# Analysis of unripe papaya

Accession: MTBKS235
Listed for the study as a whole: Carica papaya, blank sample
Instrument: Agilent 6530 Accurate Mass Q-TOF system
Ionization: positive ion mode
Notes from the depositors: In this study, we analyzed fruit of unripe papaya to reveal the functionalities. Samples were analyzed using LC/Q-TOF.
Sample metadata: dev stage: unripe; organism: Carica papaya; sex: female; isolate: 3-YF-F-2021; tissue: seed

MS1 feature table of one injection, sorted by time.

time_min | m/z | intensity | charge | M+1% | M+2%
2.27 | 111.011 | 1.1e3 | - | - | -
2.27 | 119.033 | 2.4e3 | - | - | -
2.27 | 183.047 | 2.2e3 | - | - | -
2.27 | 112.004 | 1.4e3 | - | - | -
2.27 | 314.105 | 2.1e3 | - | - | -
2.28 | 287.109 | 2.8e3 | - | - | -
2.28 | 125.985 | 1.8e3 | - | - | -
2.28 | 128.031 | 2.2e3 | - | - | -
2.29 | 126.055 | 3.1e3 | - | - | -
2.29 | 111.007 | 1.2e3 | - | - | -
2.29 | 291.126 | 3.6e3 | 1 | 27 | -
2.29 | 187.137 | 2.3e3 | - | - | -
2.29 | 143.027 | 1.8e3 | - | - | -
2.29 | 135.029 | 1.5e3 | - | - | -
2.29 | 128.949 | 1.4e3 | - | - | -
2.29 | 217.123 | 3.6e3 | - | - | -
2.29 | 153.052 | 2.2e3 | - | - | -
2.29 | 269.111 | 1.6e3 | - | - | -
2.29 | 245.012 | 1.3e3 | - | - | -
2.29 | 205.110 | 1.1e3 | - | - | -
2.30 | 408.184 | 2.6e3 | - | - | -
2.30 | 173.090 | 2.4e3 | - | - | -
2.30 | 232.118 | 1.8e3 | - | - | -
2.30 | 239.097 | 1.5e3 | - | - | -
2.30 | 203.006 | 3.3e3 | - | - | -
2.30 | 508.146 | 2.7e3 | - | - | -
2.30 | 139.055 | 2.6e3 | - | - | -
2.30 | 198.098 | 2.0e3 | - | - | -
2.30 | 168.054 | 1.9e3 | - | - | -
2.30 | 290.132 | 1.6e3 | - | - | -
2.30 | 429.023 | 1.2e3 | - | - | -
2.30 | 214.026 | 1.2e3 | - | - | -
2.30 | 366.148 | 1.2e3 | - | - | -
2.31 | 367.164 | 1.8e3 | - | - | -
2.31 | 216.625 | 1.6e3 | - | - | -
2.31 | 369.009 | 1.5e3 | - | - | -
2.31 | 337.152 | 1.5e3 | - | - | -
2.31 | 205.032 | 3.4e3 | - | - | -
2.31 | 294.114 | 3.2e3 | - | - | -
2.31 | 364.192 | 3.1e3 | - | - | -
